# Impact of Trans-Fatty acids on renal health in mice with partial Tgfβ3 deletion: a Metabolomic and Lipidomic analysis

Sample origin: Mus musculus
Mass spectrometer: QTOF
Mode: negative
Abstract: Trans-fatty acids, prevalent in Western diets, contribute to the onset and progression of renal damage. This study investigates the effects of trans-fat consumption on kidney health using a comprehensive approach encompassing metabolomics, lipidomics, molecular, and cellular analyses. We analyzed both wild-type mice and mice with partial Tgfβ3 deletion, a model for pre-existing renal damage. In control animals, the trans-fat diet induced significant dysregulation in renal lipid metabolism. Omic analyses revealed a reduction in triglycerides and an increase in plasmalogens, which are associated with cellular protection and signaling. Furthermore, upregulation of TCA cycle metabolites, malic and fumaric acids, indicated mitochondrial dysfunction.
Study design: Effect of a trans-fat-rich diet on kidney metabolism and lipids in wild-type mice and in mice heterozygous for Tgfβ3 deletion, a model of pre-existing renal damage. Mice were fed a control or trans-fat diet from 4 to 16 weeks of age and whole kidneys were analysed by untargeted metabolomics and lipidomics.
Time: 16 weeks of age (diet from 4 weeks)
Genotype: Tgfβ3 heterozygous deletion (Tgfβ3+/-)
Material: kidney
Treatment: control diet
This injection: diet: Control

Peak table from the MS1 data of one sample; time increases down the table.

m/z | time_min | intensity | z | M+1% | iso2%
694.482 | 13.19 | 1.3e3 | - | - | -
689.495 | 13.19 | 1.3e3 | - | - | -
836.546 | 13.19 | 1.1e3 | 1 | 63 | -
144.943 | 13.19 | 1.0e3 | - | - | -
806.533 | 13.19 | 9.6e2 | - | - | -
368.006 | 13.21 | 1.1e3 | - | - | -
225.005 | 13.21 | 1.0e3 | - | - | -
263.867 | 13.24 | 1.1e3 | - | - | -
413.003 | 13.26 | 1.8e3 | - | - | -
899.563 | 13.26 | 1.3e3 | - | - | -
126.936 | 13.26 | 1.0e3 | - | - | -
998.528 | 13.26 | 1.0e3 | - | - | -
219.968 | 13.27 | 2.2e3 | - | - | -
301.932 | 13.27 | 1.8e3 | - | - | -
867.537 | 13.27 | 1.0e3 | - | - | -
688.492 | 13.29 | 1.9e3 | - | - | -
608.039 | 13.29 | 1.7e3 | - | - | -
182.897 | 13.29 | 1.1e3 | - | - | -
898.559 | 13.31 | 2.0e3 | - | - | -
456.008 | 13.31 | 1.0e3 | - | - | -
874.149 | 13.32 | 1.6e3 | - | - | -
68.996 | 13.32 | 1.2e3 | - | - | -
869.536 | 13.32 | 1.1e3 | - | - | -
793.504 | 13.34 | 1.4e3 | - | - | -
896.081 | 13.36 | 9.6e2 | - | - | -
377.949 | 13.37 | 9.5e2 | - | - | -
281.966 | 13.37 | 9.5e2 | - | - | -
773.580 | 13.39 | 2.3e3 | 1 | 53 | -
473.400 | 13.39 | 1.2e3 | - | - | -
954.102 | 13.39 | 1.1e3 | - | - | -
782.527 | 13.39 | 1.0e3 | - | - | -
877.540 | 13.39 | 1.0e3 | - | - | -
536.505 | 13.42 | 2.7e3 | 1 | 43 | -
572.481 | 13.44 | 2.0e3 | - | - | -
117.932 | 13.44 | 1.1e3 | - | - | -
664.447 | 13.44 | 1.1e3 | - | - | -
876.562 | 13.46 | 2.5e3 | - | - | -
460.002 | 13.46 | 2.5e3 | - | - | -
599.501 | 13.46 | 2.3e3 | 1 | 48 | -
893.086 | 13.46 | 1.8e3 | - | - | -
652.474 | 13.46 | 1.4e3 | - | - | -
236.949 | 13.46 | 1.2e3 | - | - | -
942.546 | 13.46 | 1.1e3 | - | - | -
307.969 | 13.46 | 9.3e2 | - | - | -
875.149 | 13.47 | 1.3e3 | - | - | -
172.866 | 13.47 | 1.2e3 | - | - | -
952.105 | 13.51 | 1.4e3 | 1 | 76 | -
1011.535 | 13.51 | 1.1e3 | - | - | -
956.970 | 13.51 | 9.4e2 | - | - | -
533.023 | 13.56 | 2.9e3 | - | - | -
129.867 | 13.57 | 1.2e3 | - | - | -
221.975 | 13.57 | 1.2e3 | - | - | -
821.535 | 13.57 | 1.1e3 | - | - | -
894.083 | 13.59 | 2.2e3 | - | - | -
137.899 | 13.59 | 1.2e3 | - | - | -
740.086 | 13.59 | 9.3e2 | - | - | -
181.926 | 13.61 | 2.2e3 | - | - | -
907.533 | 13.61 | 1.0e3 | - | - | -
892.086 | 13.62 | 2.6e3 | - | - | -
761.580 | 13.62 | 2.2e3 | - | - | -
873.159 | 13.62 | 1.8e3 | - | - | -
1013.032 | 13.64 | 9.8e2 | - | - | -
1008.039 | 13.64 | 9.5e2 | 2 | 97 | -
990.029 | 13.66 | 1.8e3 | 2 | 127 | -
828.482 | 13.67 | 1.2e3 | - | - | -
233.861 | 13.67 | 1.1e3 | - | - | -
92.902 | 13.67 | 1.0e3 | - | - | -
122.931 | 13.67 | 9.7e2 | - | - | -
888.121 | 13.69 | 1.8e3 | - | - | -
892.467 | 13.69 | 1.4e3 | - | - | -
1044.413 | 13.69 | 9.5e2 | - | - | -
199.900 | 13.71 | 2.3e3 | - | - | -
1013.519 | 13.71 | 1.5e3 | 1 | 49 | -
744.497 | 13.71 | 1.3e3 | - | - | -
890.117 | 13.71 | 1.2e3 | - | - | -
922.488 | 13.71 | 1.1e3 | - | - | -
960.454 | 13.71 | 9.7e2 | - | - | -
592.055 | 13.71 | 9.5e2 | - | - | -
774.540 | 13.71 | 9.4e2 | - | - | -
898.482 | 13.72 | 3.4e3 | 1 | 53 | -
976.424 | 13.72 | 2.0e3 | 1 | 48 | 42
895.082 | 13.72 | 1.6e3 | - | - | -
893.460 | 13.72 | 1.3e3 | - | - | -
966.470 | 13.72 | 1.1e3 | 1 | 75 | -
1064.477 | 13.74 | 1.8e3 | 1 | 76 | -
243.890 | 13.74 | 1.4e3 | - | - | -
975.418 | 13.74 | 1.1e3 | - | - | -
759.501 | 13.74 | 1.0e3 | - | - | -
840.530 | 13.76 | 2.6e3 | 1 | 52 | -
981.516 | 13.76 | 1.5e3 | - | - | -
1132.462 | 13.76 | 9.9e2 | - | - | -
804.478 | 13.77 | 1.7e3 | 1 | 60 | -
902.531 | 13.79 | 2.0e3 | 1 | 59 | -
758.497 | 13.79 | 2.0e3 | - | - | -
1054.520 | 13.79 | 1.6e3 | 1 | 94 | -
198.892 | 13.79 | 9.7e2 | - | - | -
921.556 | 13.79 | 9.5e2 | - | - | -
221.025 | 13.81 | 2.1e3 | - | - | -
1109.472 | 13.81 | 1.3e3 | - | - | -
854.572 | 13.82 | 2.1e3 | - | - | -
1048.501 | 13.82 | 1.2e3 | 1 | 59 | -
225.006 | 13.82 | 1.2e3 | - | - | -
860.439 | 13.82 | 1.1e3 | - | - | -
150.009 | 13.82 | 1.0e3 | - | - | -
188.948 | 13.82 | 9.6e2 | - | - | -
868.545 | 13.84 | 2.5e3 | 1 | 42 | -
1029.513 | 13.84 | 9.4e2 | - | - | -
980.937 | 13.86 | 1.8e3 | - | - | -
842.530 | 13.86 | 1.4e3 | - | - | -
128.933 | 13.86 | 9.3e2 | - | - | -
869.458 | 13.87 | 1.7e3 | 1 | 51 | -
1020.414 | 13.87 | 1.2e3 | 1 | 64 | 51
1021.046 | 13.87 | 1.2e3 | 1 | 83 | -
720.496 | 13.87 | 1.2e3 | - | - | -
886.503 | 13.87 | 1.1e3 | - | - | -
859.431 | 13.87 | 1.1e3 | - | - | -
900.486 | 13.87 | 9.5e2 | 1 | 80 | -
952.424 | 13.89 | 2.5e3 | 1 | 55 | 36
836.554 | 13.89 | 2.1e3 | - | - | -
951.418 | 13.89 | 1.7e3 | - | - | -
936.454 | 13.89 | 1.0e3 | - | - | -
852.488 | 13.89 | 1.0e3 | - | - | -
965.532 | 13.89 | 9.5e2 | - | - | -
980.513 | 13.91 | 2.6e3 | - | - | -
110.984 | 13.91 | 1.9e3 | - | - | -
303.233 | 13.91 | 1.4e3 | - | - | -
942.468 | 13.91 | 1.4e3 | 1 | 69 | -
932.510 | 13.91 | 1.3e3 | - | - | -
872.480 | 13.91 | 1.3e3 | - | - | -
868.465 | 13.92 | 1.8e3 | - | - | -
1021.548 | 13.92 | 1.5e3 | 2 | 67 | -
925.442 | 13.92 | 1.1e3 | - | - | -
872.550 | 13.94 | 2.3e3 | - | - | -
937.609 | 13.94 | 1.4e3 | 1 | 80 | -
949.492 | 13.94 | 1.3e3 | - | - | -
1023.046 | 13.94 | 1.2e3 | - | - | -
1000.040 | 13.94 | 1.1e3 | 2 | 144 | -
376.929 | 13.94 | 9.8e2 | - | - | -
836.479 | 13.96 | 1.2e3 | - | - | -
838.432 | 13.96 | 9.6e2 | - | - | -
165.939 | 13.97 | 2.1e3 | - | - | -
1030.520 | 13.97 | 1.2e3 | - | - | -
1023.535 | 13.97 | 1.0e3 | - | - | -
1041.484 | 13.97 | 9.6e2 | - | - | -
940.537 | 13.99 | 1.1e3 | - | - | -
886.514 | 13.99 | 1.0e3 | - | - | -
887.443 | 13.99 | 9.8e2 | - | - | -
979.507 | 14.01 | 2.7e3 | - | - | -
816.531 | 14.01 | 1.8e3 | - | - | -
950.491 | 14.01 | 1.3e3 | - | - | -
736.549 | 14.01 | 1.3e3 | 1 | 58 | -
819.541 | 14.01 | 1.2e3 | - | - | -
1085.471 | 14.01 | 1.0e3 | - | - | -
878.528 | 14.02 | 1.3e3 | 1 | 46 | -
1024.507 | 14.02 | 9.5e2 | - | - | -
97.947 | 14.02 | 9.3e2 | - | - | -
1003.510 | 14.04 | 3.3e3 | 1 | 51 | -
973.494 | 14.04 | 1.7e3 | 1 | 97 | -
831.094 | 14.04 | 1.3e3 | - | - | -
1108.463 | 14.04 | 9.4e2 | - | - | -
938.533 | 14.06 | 2.8e3 | 1 | 53 | -
584.526 | 14.06 | 2.0e3 | - | - | -
948.156 | 14.07 | 1.4e3 | 3 | 161 | -
221.975 | 14.07 | 1.0e3 | - | - | -
972.490 | 14.09 | 2.7e3 | - | - | -
1017.483 | 14.09 | 1.0e3 | 1 | 92 | -
838.499 | 14.11 | 3.1e3 | 1 | 48 | -
253.919 | 14.11 | 3.0e3 | - | - | -
184.878 | 14.11 | 1.1e3 | - | - | -
198.892 | 14.11 | 1.1e3 | - | - | -
817.535 | 14.11 | 1.1e3 | - | - | -
1031.530 | 14.11 | 9.9e2 | - | - | -
682.057 | 14.12 | 1.7e3 | - | - | -
964.541 | 14.12 | 1.1e3 | - | - | -
829.096 | 14.14 | 3.2e3 | - | - | -
889.122 | 14.14 | 1.6e3 | - | - | -
1040.478 | 14.14 | 1.5e3 | - | - | -
201.896 | 14.14 | 1.1e3 | - | - | -
1016.478 | 14.14 | 1.1e3 | - | - | -
430.007 | 14.14 | 1.1e3 | - | - | -
975.497 | 14.14 | 1.1e3 | - | - | -
429.047 | 14.14 | 9.7e2 | - | - | -
386.982 | 14.14 | 9.7e2 | - | - | -
1013.050 | 14.16 | 1.5e3 | 2 | 120 | -
824.566 | 14.16 | 1.2e3 | - | - | -
814.104 | 14.17 | 1.2e3 | - | - | -
819.068 | 14.17 | 1.0e3 | - | - | -
1036.551 | 14.17 | 9.8e2 | - | - | -
174.878 | 14.17 | 9.8e2 | - | - | -
744.048 | 14.17 | 9.8e2 | - | - | -
954.102 | 14.19 | 1.1e3 | - | - | -
1086.472 | 14.19 | 9.4e2 | - | - | -
773.526 | 14.21 | 2.0e3 | - | - | -
859.562 | 14.21 | 1.6e3 | - | - | -
521.994 | 14.21 | 9.7e2 | - | - | -
916.444 | 14.22 | 1.1e3 | - | - | -
950.151 | 14.22 | 9.8e2 | - | - | -
740.085 | 14.22 | 9.7e2 | - | - | -
357.026 | 14.22 | 9.3e2 | - | - | -
163.923 | 14.24 | 2.7e3 | - | - | -
596.011 | 14.24 | 1.1e3 | - | - | -
96.939 | 14.24 | 1.1e3 | - | - | -
320.886 | 14.24 | 9.8e2 | - | - | -
340.985 | 14.26 | 1.1e3 | - | - | -
180.899 | 14.26 | 1.1e3 | - | - | -
236.952 | 14.26 | 9.4e2 | - | - | -
811.561 | 14.27 | 1.2e3 | - | - | -
757.075 | 14.27 | 1.0e3 | - | - | -
918.477 | 14.27 | 1.0e3 | - | - | -
933.447 | 14.29 | 2.8e3 | - | - | -
1002.440 | 14.29 | 1.5e3 | - | - | -
256.953 | 14.29 | 1.3e3 | - | - | -
1001.436 | 14.29 | 1.1e3 | - | - | -
934.452 | 14.31 | 3.2e3 | 1 | 48 | 40
999.523 | 14.31 | 1.5e3 | - | - | -
672.496 | 14.31 | 1.4e3 | - | - | -
858.562 | 14.32 | 2.9e3 | - | - | -
681.059 | 14.32 | 2.2e3 | - | - | -
966.105 | 14.32 | 1.8e3 | - | - | -
919.473 | 14.32 | 1.1e3 | - | - | -
129.936 | 14.32 | 1.1e3 | - | - | -
129.880 | 14.32 | 1.0e3 | - | - | -
953.105 | 14.32 | 1.0e3 | - | - | -
962.136 | 14.34 | 2.0e3 | 1 | 86 | 71
999.034 | 14.34 | 1.0e3 | - | - | -
888.447 | 14.34 | 9.6e2 | - | - | -
878.509 | 14.37 | 1.1e3 | - | - | -
944.560 | 14.39 | 1.3e3 | 1 | 63 | -
834.625 | 14.39 | 1.0e3 | - | - | -
912.457 | 14.41 | 1.7e3 | 1 | 53 | -
886.454 | 14.41 | 1.6e3 | 1 | 44 | -
122.931 | 14.41 | 1.2e3 | - | - | -
879.585 | 14.41 | 9.8e2 | - | - | -
810.539 | 14.42 | 1.7e3 | - | - | -
977.435 | 14.42 | 1.6e3 | - | - | -
895.472 | 14.42 | 1.5e3 | 1 | 56 | -
979.444 | 14.42 | 1.1e3 | - | - | -
893.550 | 14.42 | 9.9e2 | - | - | -
894.481 | 14.44 | 1.9e3 | - | - | -
1045.935 | 14.44 | 1.5e3 | 2 | 73 | -
968.486 | 14.44 | 1.4e3 | - | - | -
117.931 | 14.44 | 1.1e3 | - | - | -
962.468 | 14.44 | 9.7e2 | 1 | 74 | -
898.502 | 14.46 | 1.2e3 | - | - | -
1038.481 | 14.46 | 9.7e2 | - | - | -
978.440 | 14.47 | 2.4e3 | - | - | -
788.621 | 14.47 | 1.2e3 | - | - | -
255.233 | 14.47 | 9.8e2 | - | - | -
869.554 | 14.49 | 3.4e3 | - | - | -
926.493 | 14.49 | 2.1e3 | 1 | 62 | 52
941.510 | 14.49 | 1.1e3 | - | - | -
914.449 | 14.49 | 9.8e2 | 1 | 91 | -
850.491 | 14.49 | 9.7e2 | - | - | -
848.556 | 14.51 | 2.6e3 | - | - | -
862.501 | 14.51 | 1.4e3 | 1 | 51 | -
969.489 | 14.51 | 1.4e3 | - | - | -
1037.477 | 14.51 | 1.3e3 | - | - | -
123.005 | 14.51 | 1.2e3 | - | - | -
768.537 | 14.52 | 3.5e3 | - | - | -
846.436 | 14.52 | 1.9e3 | - | - | -
795.543 | 14.52 | 1.3e3 | - | - | -
244.972 | 14.52 | 1.2e3 | - | - | -
734.499 | 14.52 | 1.1e3 | - | - | -
1060.464 | 14.52 | 1.0e3 | 1 | 76 | -
830.524 | 14.54 | 1.6e3 | - | - | -
976.503 | 14.54 | 1.6e3 | - | - | -
966.495 | 14.54 | 1.1e3 | - | - | -
994.480 | 14.55 | 1.0e3 | - | - | -
344.864 | 14.55 | 9.3e2 | - | - | -
769.536 | 14.57 | 1.4e3 | - | - | -
782.569 | 14.57 | 1.4e3 | - | - | -
762.564 | 14.59 | 3.4e3 | - | - | -
915.537 | 14.59 | 2.2e3 | 1 | 48 | -
831.582 | 14.59 | 1.6e3 | - | - | -
1029.516 | 14.59 | 1.1e3 | - | - | -
1005.517 | 14.59 | 1.0e3 | - | - | -
897.565 | 14.60 | 2.0e3 | 1 | 39 | -
847.441 | 14.60 | 1.3e3 | - | - | -
187.941 | 14.60 | 9.4e2 | - | - | -
977.530 | 14.62 | 2.2e3 | 1 | 61 | -
1014.040 | 14.62 | 1.6e3 | 1 | 60 | -
845.552 | 14.62 | 1.4e3 | - | - | -
226.997 | 14.62 | 1.1e3 | - | - | -
1105.463 | 14.62 | 9.7e2 | 1 | 77 | -
355.987 | 14.62 | 9.7e2 | - | - | -
991.037 | 14.64 | 3.3e3 | 2 | 120 | -
992.479 | 14.64 | 2.1e3 | 1 | 57 | -
1009.471 | 14.64 | 1.0e3 | - | - | -
262.911 | 14.67 | 9.7e2 | - | - | -
202.929 | 14.69 | 9.7e2 | - | - | -
728.521 | 14.70 | 1.1e3 | - | - | -
876.474 | 14.70 | 1.0e3 | - | - | -
891.436 | 14.72 | 2.9e3 | - | - | -
984.468 | 14.72 | 2.4e3 | - | - | -
1021.521 | 14.72 | 2.4e3 | - | - | -
810.532 | 14.72 | 1.7e3 | - | - | -
960.432 | 14.72 | 1.5e3 | - | - | -
929.531 | 14.72 | 1.4e3 | - | - | -
951.486 | 14.72 | 1.2e3 | - | - | -
959.425 | 14.72 | 1.1e3 | - | - | -
1017.498 | 14.72 | 1.1e3 | - | - | -
882.488 | 14.74 | 2.7e3 | 1 | 71 | -
763.568 | 14.74 | 1.7e3 | - | - | -
180.919 | 14.74 | 9.8e2 | - | - | -
792.541 | 14.75 | 1.9e3 | - | - | -
1052.456 | 14.75 | 1.6e3 | - | - | -
877.467 | 14.75 | 1.1e3 | - | - | -
884.588 | 14.75 | 1.0e3 | - | - | -
864.572 | 14.77 | 2.8e3 | 1 | 43 | -
1030.473 | 14.77 | 1.6e3 | 1 | 70 | -
1015.524 | 14.77 | 1.3e3 | - | - | -
117.930 | 14.77 | 1.0e3 | - | - | -
740.084 | 14.77 | 9.5e2 | - | - | -
941.525 | 14.77 | 9.4e2 | - | - | -
796.523 | 14.79 | 2.1e3 | 1 | 77 | -
1053.460 | 14.79 | 1.9e3 | 1 | 60 | 39
902.578 | 14.79 | 1.0e3 | - | - | -
1016.499 | 14.80 | 1.5e3 | - | - | -
1004.046 | 14.80 | 1.4e3 | 1 | 68 | -
1022.522 | 14.82 | 1.4e3 | - | - | -
820.510 | 14.82 | 1.2e3 | - | - | -
176.909 | 14.82 | 1.1e3 | - | - | -
1120.441 | 14.82 | 1.1e3 | 1 | 105 | -
859.494 | 14.84 | 1.7e3 | - | - | -
884.494 | 14.84 | 9.7e2 | - | - | -
841.579 | 14.85 | 1.8e3 | - | - | -
936.431 | 14.85 | 1.6e3 | - | - | -
1004.542 | 14.85 | 1.6e3 | - | - | -
817.578 | 14.87 | 1.6e3 | - | - | -
853.467 | 14.87 | 9.6e2 | - | - | -
858.490 | 14.89 | 3.1e3 | - | - | -
935.428 | 14.89 | 1.1e3 | - | - | -
132.868 | 14.89 | 1.1e3 | - | - | -
867.435 | 14.90 | 3.3e3 | - | - | -
785.514 | 14.90 | 1.1e3 | - | - | -
816.575 | 14.92 | 2.6e3 | - | - | -
889.556 | 14.92 | 1.6e3 | - | - | -
852.478 | 14.92 | 1.2e3 | - | - | -
870.446 | 14.94 | 1.1e3 | - | - | -
999.537 | 14.95 | 1.3e3 | - | - | -
777.605 | 14.95 | 1.1e3 | - | - | -
984.511 | 14.97 | 2.4e3 | - | - | -
786.561 | 14.97 | 1.1e3 | - | - | -
329.029 | 14.97 | 9.4e2 | - | - | -
96.939 | 14.99 | 1.1e3 | - | - | -
1118.484 | 15.00 | 1.0e3 | - | - | -
1050.499 | 15.02 | 2.2e3 | 1 | 67 | 54
874.569 | 15.02 | 1.8e3 | - | - | -
986.507 | 15.02 | 1.4e3 | 1 | 64 | -
973.557 | 15.04 | 3.4e3 | - | - | -
105.014 | 15.04 | 2.9e3 | - | - | -
1041.551 | 15.04 | 1.8e3 | 1 | 44 | -
949.157 | 15.04 | 1.3e3 | - | - | -
168.989 | 15.04 | 1.0e3 | - | - | -
700.523 | 15.05 | 1.5e3 | - | - | -
950.555 | 15.05 | 1.1e3 | 1 | 77 | -
1009.539 | 15.05 | 1.1e3 | 1 | 83 | 66
966.537 | 15.07 | 2.3e3 | 1 | 69 | -
1095.494 | 15.07 | 1.3e3 | - | - | -
951.508 | 15.07 | 1.2e3 | - | - | -
117.931 | 15.07 | 9.9e2 | - | - | -
1023.513 | 15.09 | 1.2e3 | - | - | -
1018.497 | 15.09 | 1.1e3 | - | - | -
801.612 | 15.10 | 2.4e3 | - | - | -
1040.540 | 15.10 | 1.8e3 | - | - | -
985.504 | 15.10 | 1.5e3 | - | - | -
952.503 | 15.10 | 1.3e3 | - | - | -
974.557 | 15.10 | 1.1e3 | - | - | -
248.964 | 15.10 | 9.7e2 | - | - | -
923.630 | 15.12 | 2.6e3 | 1 | 60 | -
981.522 | 15.12 | 2.1e3 | - | - | -
751.457 | 15.12 | 1.8e3 | 1 | 43 | -
770.382 | 15.12 | 1.2e3 | 1 | 53 | 62
940.549 | 15.14 | 2.5e3 | 1 | 56 | -
131.897 | 15.14 | 9.8e2 | - | - | -
882.611 | 15.15 | 1.5e3 | - | - | -
934.525 | 15.15 | 1.1e3 | - | - | -
780.411 | 15.15 | 1.0e3 | - | - | -
856.560 | 15.17 | 1.2e3 | - | - | -
950.506 | 15.19 | 1.8e3 | - | - | -
919.463 | 15.19 | 1.5e3 | - | - | -
1027.509 | 15.19 | 9.8e2 | - | - | -
352.858 | 15.20 | 2.1e3 | - | - | -
413.002 | 15.20 | 1.1e3 | - | - | -
709.463 | 15.22 | 1.0e3 | - | - | -
908.506 | 15.24 | 3.1e3 | - | - | -
610.542 | 15.24 | 2.6e3 | 1 | 39 | -
917.452 | 15.24 | 2.5e3 | - | - | -
1140.760 | 15.24 | 1.8e3 | 1 | 67 | -
920.462 | 15.24 | 1.5e3 | - | - | -
903.483 | 15.24 | 1.0e3 | - | - | -
986.455 | 15.25 | 1.5e3 | - | - | -
985.517 | 15.25 | 9.9e2 | - | - | -
985.449 | 15.25 | 9.3e2 | - | - | -
122.931 | 15.27 | 9.8e2 | - | - | -
1004.044 | 15.30 | 2.4e3 | 2 | 102 | -
976.493 | 15.30 | 1.3e3 | - | - | -
1036.148 | 15.30 | 1.1e3 | 1 | 82 | 80
164.929 | 15.30 | 1.1e3 | - | - | -
956.533 | 15.30 | 9.9e2 | - | - | -
